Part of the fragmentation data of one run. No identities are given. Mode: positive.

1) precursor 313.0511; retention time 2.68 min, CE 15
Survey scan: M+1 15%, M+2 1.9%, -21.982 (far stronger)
MAJOR (> 10 %) | 181.0088 / 181.0132
MINOR (≤ 10 %) | 122.0692 / 182.0113 / 192.8665 / 218.9097 / 251.0930 / 258.0535 / 304.7947 / 313.0511

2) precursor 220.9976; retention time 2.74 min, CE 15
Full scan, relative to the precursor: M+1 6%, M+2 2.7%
MAJOR (> 10 %) | 120.0807 / 123.0441 / 174.9908 / 175.9970
MINOR (≤ 10 %) | 108.9701 / 119.0480 / 159.0145 / 162.9723 / 163.0160 / 193.0006

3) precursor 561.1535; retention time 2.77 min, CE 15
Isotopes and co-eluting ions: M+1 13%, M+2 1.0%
MAJOR (> 10 %) | 159.0279 / 160.0311 / 291.0685 / 292.0720 / 293.0728
MINOR (≤ 10 %) | 137.0460 / 161.0332 / 326.0416 / 326.9985 / 327.0069

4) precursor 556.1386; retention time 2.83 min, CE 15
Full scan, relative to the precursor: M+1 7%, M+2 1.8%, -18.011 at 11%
MAJOR (> 10 %) | 159.0278 / 291.0692
MINOR (≤ 10 %) | 137.0460 / 160.0315 / 292.0716 / 311.0302

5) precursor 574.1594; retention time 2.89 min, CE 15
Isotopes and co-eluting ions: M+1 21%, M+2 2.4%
MAJOR (> 10 %) | 159.0276 / 174.0387 / 306.0805 / 307.0818
MINOR (≤ 10 %) | 175.0425 / 291.0656 / 291.0764 / 307.0363 / 307.0435 / 308.0865

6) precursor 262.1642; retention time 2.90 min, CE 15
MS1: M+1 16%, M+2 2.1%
MAJOR (> 10 %) | 126.9485 / 136.0659 / 137.0457 / 144.1011 / 145.0506 / 163.9559 / 189.9772 / 190.9648 / 191.9722 / 192.9809

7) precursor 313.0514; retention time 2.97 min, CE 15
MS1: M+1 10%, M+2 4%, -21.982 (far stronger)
MAJOR (> 10 %) | 181.0099
MINOR (≤ 10 %) | 118.9225 / 123.0800 / 137.0701 / 154.9497 / 182.0143 / 182.0227 / 225.0078 / 251.0820 / 313.0504

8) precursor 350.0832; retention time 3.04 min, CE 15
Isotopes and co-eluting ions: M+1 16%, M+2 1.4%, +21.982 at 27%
MAJOR (> 10 %) | 112.0748 / 119.0352 / 136.0605 / 137.0661 / 160.0785 / 174.0086 / 174.9945 / 216.1233 / 266.9314 / 340.1888

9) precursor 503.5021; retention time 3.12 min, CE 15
MAJOR (> 10 %) | 191.9694 / 195.1082 / 210.0509 / 250.9870 / 262.9880 / 331.1537 / 336.8737 / 374.0838 / 468.7446 / 495.7136

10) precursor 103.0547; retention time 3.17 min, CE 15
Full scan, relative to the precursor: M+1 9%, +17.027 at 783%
MAJOR (> 10 %) | 102.0452 / 103.0479 / 103.0525 / 103.1055

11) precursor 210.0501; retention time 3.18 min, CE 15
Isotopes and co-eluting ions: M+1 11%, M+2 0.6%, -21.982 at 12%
MAJOR (> 10 %) | 118.9938 / 132.9051 / 133.0440 / 134.8957 / 136.0615 / 149.9053 / 151.8971 / 169.9067 / 170.9116 / 183.0541

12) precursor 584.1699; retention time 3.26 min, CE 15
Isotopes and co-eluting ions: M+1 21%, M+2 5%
MAJOR (> 10 %) | 136.0617 / 210.0505 / 428.0338
MINOR (≤ 10 %) | 119.0351 / 211.0531 / 232.0816 / 348.0641 / 348.0728 / 524.0502 / 541.6062

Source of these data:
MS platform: Waters SYNAPT G2-S
